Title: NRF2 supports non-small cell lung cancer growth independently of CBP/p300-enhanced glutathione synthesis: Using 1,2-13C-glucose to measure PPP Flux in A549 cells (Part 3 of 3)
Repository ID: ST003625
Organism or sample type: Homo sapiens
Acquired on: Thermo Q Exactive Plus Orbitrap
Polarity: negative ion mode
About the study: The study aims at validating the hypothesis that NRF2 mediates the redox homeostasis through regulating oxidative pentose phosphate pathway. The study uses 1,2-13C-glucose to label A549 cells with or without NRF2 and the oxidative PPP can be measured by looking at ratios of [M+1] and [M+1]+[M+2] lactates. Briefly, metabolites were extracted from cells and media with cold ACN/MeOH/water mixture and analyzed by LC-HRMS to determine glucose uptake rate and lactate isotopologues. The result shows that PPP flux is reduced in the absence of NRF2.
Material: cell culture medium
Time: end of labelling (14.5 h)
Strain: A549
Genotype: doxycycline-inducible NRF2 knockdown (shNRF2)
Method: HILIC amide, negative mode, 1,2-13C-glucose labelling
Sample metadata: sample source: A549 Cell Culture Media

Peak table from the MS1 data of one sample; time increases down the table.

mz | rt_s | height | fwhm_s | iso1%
136.025 | 20 | 8.0e4 | 13 | -
134.046 | 21 | 9.2e5 | 1 | -
116.923 | 21 | 1.5e5 | 4 | -
310.902 | 21 | 1.1e5 | 14 | -
249.100 | 21 | 5.0e5 | 4 | -
60.017 | 21 | 3.4e5 | 1 | -
116.968 | 21 | 1.6e5 | 4 | -
60.031 | 21 | 1.4e5 | 4 | -
339.200 | 22 | 1.1e5 | 6 | -
273.883 | 22 | 2.8e5 | 42 | -
134.046 | 22 | 1.0e6 | 3 | -
112.946 | 22 | 8.1e4 | 4 | -
115.075 | 23 | 7.8e5 | 9 | 9
99.925 | 23 | 2.6e5 | 2 | -
248.847 | 23 | 5.1e5 | 4 | -
169.877 | 24 | 2.7e5 | 20 | -
91.029 | 24 | 7.4e5 | 22 | 9
129.091 | 25 | 6.4e5 | 8 | -
350.861 | 25 | 1.8e5 | 42 | -
116.923 | 25 | 1.7e5 | 3 | -
60.031 | 25 | 1.4e5 | 4 | -
75.008 | 25 | 1.2e5 | 9 | -
249.100 | 25 | 5.2e5 | 4 | -
250.981 | 25 | 9.9e4 | 7 | -
114.933 | 26 | 1.1e6 | 3 | -
134.046 | 26 | 9.2e5 | 3 | -
248.847 | 26 | 5.4e5 | 3 | -
116.886 | 27 | 1.6e5 | 2 | -
116.923 | 27 | 1.5e5 | 2 | -
220.995 | 27 | 9.1e4 | 6 | -
119.946 | 27 | 2.1e5 | 35 | -
327.087 | 27 | 1.2e5 | 2 | -
99.925 | 27 | 2.7e5 | 5 | -
286.912 | 27 | 2.0e5 | 42 | -
201.906 | 27 | 1.5e5 | 5 | -
136.025 | 27 | 8.2e4 | 2 | -
248.985 | 28 | 6.5e5 | 5 | -
249.100 | 28 | 5.3e5 | 4 | -
134.046 | 28 | 8.6e5 | 3 | -
116.968 | 28 | 1.6e5 | 3 | -
173.957 | 29 | 1.3e5 | 32 | -
157.086 | 29 | 2.2e5 | 19 | -
85.003 | 29 | 2.1e5 | 21 | -
248.994 | 29 | 1.5e5 | 9 | -
248.985 | 29 | 6.7e5 | 11 | -
269.213 | 29 | 8.7e4 | 9 | -
248.846 | 30 | 5.2e5 | 4 | -
116.886 | 30 | 1.7e5 | 3 | -
248.948 | 30 | 1.0e5 | 2 | -
165.018 | 31 | 1.2e6 | 24 | -
116.923 | 31 | 1.6e5 | 5 | -
237.952 | 31 | 1.4e5 | 19 | -
248.998 | 31 | 1.2e5 | 6 | -
134.046 | 31 | 8.8e5 | 2 | -
99.925 | 31 | 2.6e5 | 6 | -
118.932 | 31 | 2.0e5 | 4 | -
248.952 | 31 | 1.5e5 | 10 | -
129.018 | 31 | 8.0e4 | 3 | -
248.990 | 31 | 2.8e5 | 20 | -
196.910 | 31 | 1.2e5 | 39 | -
169.874 | 32 | 9.9e4 | 5 | -
232.979 | 32 | 1.7e5 | 40 | -
116.968 | 32 | 1.7e5 | 4 | -
249.100 | 32 | 5.3e5 | 4 | -
119.016 | 33 | 1.4e6 | 74 | -
249.003 | 33 | 8.9e4 | 8 | -
295.085 | 33 | 8.0e4 | 17 | -
115.075 | 33 | 6.7e5 | 5 | -
137.940 | 33 | 9.8e4 | 6 | -
116.923 | 33 | 1.6e5 | 5 | -
134.046 | 34 | 8.7e5 | 2 | -
174.954 | 34 | 8.5e4 | 18 | -
192.911 | 34 | 3.7e5 | 43 | -
61.019 | 34 | 1.5e5 | 2 | -
248.846 | 34 | 5.6e5 | 4 | -
208.934 | 35 | 8.4e5 | 43 | -
99.925 | 35 | 2.5e5 | 2 | -
60.019 | 35 | 2.1e5 | 3 | -
249.099 | 36 | 5.4e5 | 2 | -
116.968 | 36 | 1.9e5 | 3 | -
130.956 | 36 | 1.1e5 | 7 | -
134.046 | 36 | 9.0e5 | 8 | -
294.982 | 36 | 1.1e5 | 1 | -
381.113 | 36 | 8.9e4 | 2 | -
165.018 | 37 | 1.2e6 | 8 | -
120.015 | 37 | 1.0e5 | 9 | -
139.050 | 37 | 8.0e4 | 1 | -
60.017 | 37 | 3.0e5 | 1 | -
99.925 | 37 | 2.7e5 | 2 | -
116.923 | 37 | 1.6e5 | 5 | -
248.994 | 37 | 1.6e5 | 9 | -
248.846 | 38 | 5.2e5 | 4 | -
158.988 | 39 | 9.8e4 | 5 | -
114.933 | 39 | 1.2e6 | 2 | -
116.923 | 39 | 1.7e5 | 7 | -
95.951 | 39 | 1.6e5 | 40 | -
68.013 | 39 | 1.4e5 | 12 | -
249.099 | 39 | 5.5e5 | 5 | -
305.082 | 39 | 5.1e5 | 2 | 22
210.931 | 39 | 3.3e5 | 42 | -
213.982 | 39 | 2.1e5 | 22 | -
116.968 | 39 | 1.8e5 | 5 | -
606.851 | 39 | 1.0e5 | 38 | -
118.926 | 39 | 7.3e5 | 39 | -
166.022 | 39 | 1.4e5 | 41 | -
112.954 | 39 | 1.4e5 | 26 | -
292.946 | 40 | 1.5e5 | 11 | -
314.930 | 40 | 2.1e5 | 40 | -
135.044 | 41 | 1.1e5 | 3 | -
116.971 | 41 | 9.8e4 | 4 | -
281.983 | 41 | 9.2e4 | 11 | -
237.953 | 41 | 1.7e5 | 16 | -
60.001 | 41 | 1.5e5 | 5 | -
154.946 | 41 | 2.1e5 | 25 | -
248.948 | 41 | 1.0e5 | 8 | -
60.014 | 41 | 9.0e4 | 6 | -
169.877 | 41 | 1.8e5 | 2 | -
292.891 | 41 | 1.0e5 | 14 | -
121.943 | 41 | 8.2e4 | 11 | -
213.055 | 42 | 3.7e5 | 3 | 22
173.003 | 42 | 1.6e5 | 39 | -
248.846 | 43 | 5.3e5 | 6 | -
248.952 | 43 | 1.4e5 | 5 | -
288.909 | 43 | 1.0e5 | 19 | -
169.086 | 43 | 8.0e4 | 8 | -
116.923 | 43 | 1.6e5 | 3 | -
604.851 | 43 | 1.2e5 | 11 | -
61.019 | 43 | 1.4e5 | 2 | -
134.046 | 44 | 7.1e5 | 2 | -
115.003 | 44 | 2.2e5 | 27 | -
116.923 | 44 | 1.7e5 | 4 | -
274.881 | 44 | 1.3e5 | 33 | -
272.883 | 44 | 1.2e6 | 43 | -
165.019 | 44 | 1.1e6 | 13 | -
99.925 | 44 | 2.7e5 | 7 | -
196.903 | 44 | 2.6e5 | 43 | -
169.877 | 44 | 1.9e5 | 2 | -
337.236 | 44 | 8.4e4 | 28 | -
172.957 | 45 | 1.1e6 | 58 | -
249.100 | 45 | 5.3e5 | 4 | -
154.946 | 45 | 2.0e5 | 4 | -
116.968 | 45 | 1.8e5 | 4 | -
248.994 | 45 | 1.5e5 | 5 | -
368.871 | 45 | 8.7e4 | 6 | -
209.934 | 46 | 1.2e5 | 13 | -
248.846 | 46 | 5.4e5 | 4 | -
248.956 | 46 | 3.3e5 | 26 | -
116.886 | 46 | 1.8e5 | 3 | -
116.923 | 46 | 1.6e5 | 4 | -
146.907 | 46 | 1.2e5 | 2 | -
401.078 | 46 | 8.8e4 | 11 | -
135.944 | 47 | 2.2e5 | 39 | -
256.961 | 47 | 1.7e5 | 45 | -
248.948 | 47 | 9.1e4 | 4 | -
61.019 | 47 | 1.5e5 | 2 | -
249.101 | 48 | 4.7e5 | 3 | -
99.924 | 48 | 2.8e5 | 3 | -
248.952 | 48 | 1.5e5 | 4 | -
232.925 | 48 | 3.5e5 | 47 | -
116.968 | 48 | 1.8e5 | 4 | -
141.923 | 48 | 9.0e4 | 3 | -
169.877 | 49 | 2.4e5 | 5 | -
195.905 | 49 | 1.1e6 | 43 | -
273.127 | 49 | 4.8e5 | 4 | 26
105.959 | 49 | 4.8e5 | 3 | -
473.283 | 49 | 1.7e5 | 3 | -
116.924 | 49 | 1.5e5 | 6 | -
122.024 | 49 | 8.4e4 | 5 | -
98.948 | 50 | 3.8e5 | 3 | -
321.211 | 50 | 2.8e5 | 3 | 19
100.945 | 50 | 1.3e5 | 3 | -
307.195 | 50 | 1.1e5 | 2 | -
485.283 | 50 | 8.1e5 | 3 | 31
279.164 | 50 | 1.2e5 | 4 | -
421.227 | 50 | 8.8e4 | 2 | -
116.886 | 50 | 1.7e5 | 3 | -
146.907 | 50 | 1.3e5 | 3 | -
439.113 | 50 | 1.4e5 | 3 | -
99.924 | 51 | 2.6e5 | 2 | -
169.877 | 51 | 2.1e5 | 2 | -
309.174 | 51 | 1.5e5 | 4 | -
350.126 | 51 | 1.1e5 | 4 | -
236.953 | 51 | 1.1e6 | 43 | -
339.200 | 51 | 8.9e5 | 4 | 27
216.853 | 51 | 1.6e5 | 5 | -
259.955 | 51 | 1.5e5 | 3 | -
162.913 | 51 | 9.5e4 | 8 | -
116.923 | 51 | 1.7e5 | 10 | -
169.992 | 51 | 2.7e5 | 44 | -
353.201 | 51 | 9.8e4 | 4 | -
135.894 | 52 | 5.1e5 | 11 | 13
188.986 | 52 | 9.0e4 | 3 | -
421.061 | 52 | 2.8e5 | 3 | 25
167.836 | 52 | 1.9e5 | 8 | -
279.127 | 52 | 1.6e5 | 2 | -
96.959 | 52 | 1.2e5 | 4 | -
134.896 | 52 | 1.1e5 | 9 | -
305.023 | 52 | 1.0e5 | 6 | -
95.980 | 52 | 8.8e4 | 3 | -
303.013 | 52 | 1.4e5 | 7 | -
268.094 | 52 | 1.1e5 | 2 | -
187.006 | 53 | 4.8e5 | 3 | -
248.849 | 53 | 4.4e5 | 2 | -
601.534 | 53 | 1.8e5 | 3 | 44
172.991 | 53 | 1.7e5 | 3 | -
116.887 | 53 | 1.5e5 | 2 | -
319.231 | 53 | 1.1e5 | 3 | -
158.975 | 53 | 4.3e5 | 2 | -
305.216 | 53 | 1.6e5 | 3 | -
61.019 | 53 | 1.2e5 | 1 | -
249.100 | 53 | 5.1e5 | 5 | -
250.145 | 53 | 2.9e5 | 3 | 17
248.991 | 53 | 2.8e5 | 12 | -
169.877 | 53 | 2.5e5 | 2 | -
321.174 | 53 | 2.3e5 | 3 | -
169.833 | 53 | 1.8e5 | 10 | -
137.966 | 53 | 1.5e5 | 3 | -
291.200 | 53 | 1.1e5 | 3 | -
101.933 | 53 | 9.4e4 | 6 | -
100.932 | 53 | 7.6e5 | 6 | -
60.031 | 53 | 1.4e5 | 5 | -
91.021 | 54 | 5.4e5 | 1 | -
471.943 | 54 | 2.4e5 | 6 | -
60.019 | 54 | 2.1e5 | 2 | -
281.143 | 54 | 1.1e5 | 3 | -
171.831 | 54 | 1.0e5 | 7 | -
273.017 | 54 | 8.6e4 | 5 | -
248.963 | 54 | 7.2e5 | 47 | -
149.008 | 54 | 2.2e5 | 1 | -
92.024 | 54 | 1.3e5 | 12 | -
431.140 | 54 | 1.1e5 | 4 | -
199.849 | 54 | 9.3e4 | 5 | -
564.345 | 54 | 5.6e5 | 3 | 39
529.463 | 54 | 5.3e5 | 3 | 40
519.406 | 54 | 2.4e5 | 3 | 50
698.288 | 54 | 1.9e5 | 3 | 34
248.952 | 54 | 1.6e5 | 4 | -
678.297 | 54 | 1.4e5 | 3 | -
377.283 | 54 | 1.0e5 | 3 | -
77.258 | 54 | 9.5e4 | 2 | -
681.297 | 54 | 4.4e5 | 3 | 31
192.883 | 54 | 3.3e5 | 4 | -
489.395 | 54 | 1.6e5 | 3 | 41
605.479 | 54 | 1.1e5 | 3 | 53
209.004 | 54 | 1.1e5 | 5 | -
413.854 | 54 | 1.1e5 | 4 | -
266.078 | 54 | 1.0e5 | 8 | -
415.854 | 54 | 9.9e4 | 3 | -
349.252 | 55 | 2.1e5 | 3 | -
479.375 | 55 | 1.9e5 | 2 | 46
533.421 | 55 | 1.5e5 | 3 | 40
222.856 | 55 | 9.4e4 | 2 | -
360.193 | 55 | 8.1e4 | 3 | -
134.046 | 55 | 7.6e5 | 6 | -
248.847 | 55 | 5.4e5 | 4 | -
190.883 | 55 | 4.3e5 | 4 | -
146.907 | 55 | 3.3e5 | 3 | -
213.963 | 55 | 2.5e5 | 4 | -
60.019 | 55 | 1.8e5 | 1 | -
148.906 | 55 | 1.5e5 | 5 | -
280.946 | 55 | 1.2e5 | 2 | -
171.873 | 55 | 1.2e5 | 28 | -
447.135 | 55 | 1.1e5 | 3 | -
508.282 | 55 | 1.1e5 | 2 | -
259.936 | 55 | 1.0e5 | 5 | -
137.986 | 55 | 9.9e4 | 3 | -
92.020 | 55 | 9.1e4 | 3 | -
545.458 | 55 | 8.7e4 | 2 | -
225.062 | 55 | 6.4e5 | 3 | -
359.296 | 55 | 4.0e5 | 3 | 26
248.956 | 55 | 2.9e5 | 4 | -
376.286 | 55 | 2.5e5 | 3 | -
595.543 | 55 | 2.3e5 | 3 | 30
144.922 | 55 | 2.0e5 | 6 | -
225.080 | 55 | 1.7e5 | 3 | -
363.185 | 55 | 1.5e5 | 3 | -
511.277 | 55 | 1.4e5 | 3 | -
316.076 | 55 | 1.3e5 | 3 | -
521.083 | 55 | 1.2e5 | 3 | -
423.312 | 55 | 1.0e5 | 2 | -
516.406 | 55 | 1.0e5 | 2 | -
77.258 | 55 | 9.7e4 | 2 | -
60.018 | 55 | 8.8e4 | 2 | -
202.996 | 55 | 8.1e4 | 6 | -
241.011 | 55 | 8.0e4 | 5 | -
527.236 | 55 | 3.4e5 | 2 | 38
257.939 | 55 | 2.8e5 | 4 | -
200.999 | 55 | 2.1e5 | 4 | -
513.220 | 55 | 1.8e5 | 2 | 47
251.059 | 55 | 1.7e5 | 9 | -
367.358 | 55 | 1.4e5 | 2 | -
352.858 | 55 | 1.4e5 | 2 | -
623.574 | 55 | 1.2e5 | 2 | -
248.998 | 55 | 1.1e5 | 3 | -
106.040 | 55 | 9.1e4 | 3 | -
92.995 | 55 | 8.7e4 | 3 | -
339.327 | 56 | 6.6e5 | 3 | 25
166.040 | 56 | 4.7e5 | 4 | -
149.009 | 56 | 3.2e5 | 4 | -
325.312 | 56 | 1.8e5 | 3 | -
386.819 | 56 | 1.7e5 | 3 | -
354.855 | 56 | 1.5e5 | 2 | -
350.861 | 56 | 1.1e5 | 2 | -
390.813 | 56 | 1.0e5 | 2 | -
180.839 | 56 | 1.0e5 | 3 | -
425.306 | 56 | 8.4e4 | 3 | -
91.021 | 56 | 1.3e6 | 3 | -
311.296 | 56 | 9.8e5 | 3 | 22
235.065 | 56 | 3.0e5 | 3 | -
169.876 | 56 | 2.8e5 | 4 | -
388.816 | 56 | 2.1e5 | 2 | -
253.075 | 56 | 2.0e5 | 6 | -
344.174 | 56 | 1.6e5 | 2 | -
467.214 | 56 | 1.4e5 | 2 | -
110.035 | 56 | 1.3e5 | 3 | -
234.158 | 56 | 1.1e5 | 2 | -
159.914 | 56 | 1.1e5 | 7 | -
197.154 | 56 | 9.8e4 | 15 | -
174.933 | 56 | 9.5e4 | 15 | -
353.343 | 56 | 8.5e4 | 3 | -
341.270 | 56 | 8.2e4 | 3 | -
176.997 | 56 | 8.1e4 | 5 | -
242.176 | 56 | 9.2e5 | 3 | 15
388.156 | 56 | 8.8e5 | 3 | 28
68.994 | 56 | 4.5e5 | 2 | -
343.171 | 56 | 3.8e5 | 3 | -
351.185 | 56 | 3.6e5 | 3 | 28
248.994 | 56 | 1.6e5 | 2 | -
144.991 | 56 | 1.2e5 | 4 | -
309.280 | 56 | 1.1e5 | 2 | -
237.953 | 56 | 8.0e4 | 2 | -
315.075 | 57 | 8.9e5 | 5 | -
197.963 | 57 | 1.3e5 | 2 | -
314.078 | 57 | 1.1e6 | 5 | -
233.155 | 57 | 6.1e5 | 3 | -
447.064 | 57 | 5.9e5 | 4 | 27
249.100 | 57 | 5.6e5 | 6 | -
390.240 | 57 | 4.7e5 | 3 | 23
239.129 | 57 | 4.6e5 | 3 | 19
297.280 | 57 | 3.6e5 | 3 | 30
567.536 | 57 | 2.3e5 | 2 | -
60.019 | 57 | 2.2e5 | 2 | -
399.323 | 57 | 2.0e5 | 2 | -
326.270 | 57 | 1.6e5 | 4 | -
321.220 | 57 | 1.5e5 | 1 | -
431.033 | 57 | 1.4e5 | 4 | -
433.067 | 57 | 1.4e5 | 1 | -
93.000 | 57 | 1.3e5 | 3 | -
279.160 | 57 | 1.3e5 | 5 | -
286.273 | 57 | 1.2e5 | 3 | -
270.995 | 57 | 1.2e5 | 2 | -
174.954 | 57 | 9.5e4 | 2 | -
295.264 | 57 | 8.9e4 | 3 | -
365.268 | 57 | 6.5e5 | 3 | 27
186.113 | 57 | 3.2e5 | 3 | -
381.196 | 57 | 3.2e5 | 2 | -
259.813 | 57 | 3.1e5 | 3 | -
70.816 | 57 | 2.4e5 | 3 | -
217.011 | 57 | 2.2e5 | 21 | -
403.289 | 57 | 1.9e5 | 3 | -
221.154 | 57 | 1.8e5 | 3 | -
343.286 | 57 | 1.6e5 | 3 | -
74.990 | 57 | 1.3e5 | 3 | -
275.165 | 57 | 1.2e5 | 2 | -
286.990 | 57 | 8.5e4 | 1 | -
434.558 | 57 | 8.5e4 | 2 | -
126.904 | 57 | 1.1e6 | 3 | -
329.270 | 57 | 4.7e5 | 3 | -
383.190 | 57 | 4.1e5 | 3 | -
417.323 | 57 | 3.4e5 | 3 | 27
369.301 | 57 | 2.5e5 | 4 | -
337.187 | 57 | 1.7e5 | 3 | -
323.171 | 57 | 1.3e5 | 2 | -
180.041 | 57 | 9.1e4 | 2 | -
417.251 | 58 | 1.3e6 | 3 | 30
371.067 | 58 | 9.3e5 | 3 | 40
299.026 | 58 | 7.0e5 | 3 | -
117.018 | 58 | 3.4e5 | 6 | -
261.813 | 58 | 3.1e5 | 3 | -
389.077 | 58 | 3.0e5 | 2 | -
277.166 | 58 | 2.6e5 | 2 | -
95.979 | 58 | 2.5e5 | 1 | -
482.783 | 58 | 1.7e5 | 3 | -
381.241 | 58 | 1.5e5 | 3 | -
167.019 | 58 | 1.2e5 | 3 | -
374.479 | 58 | 9.6e4 | 2 | -
201.113 | 58 | 9.6e4 | 3 | -
153.022 | 58 | 9.5e4 | 2 | -
489.325 | 58 | 9.5e4 | 2 | -
134.864 | 58 | 8.1e4 | 5 | -
539.505 | 58 | 3.7e5 | 2 | 27
421.300 | 58 | 3.0e5 | 3 | -
439.266 | 58 | 1.9e5 | 3 | -
359.048 | 58 | 1.6e5 | 2 | -
116.888 | 58 | 1.5e5 | 3 | -
298.239 | 58 | 1.5e5 | 4 | -
211.133 | 58 | 1.3e5 | 5 | -
195.138 | 58 | 1.2e5 | 3 | -
173.118 | 58 | 1.2e5 | 5 | -
433.012 | 58 | 1.2e5 | 5 | -
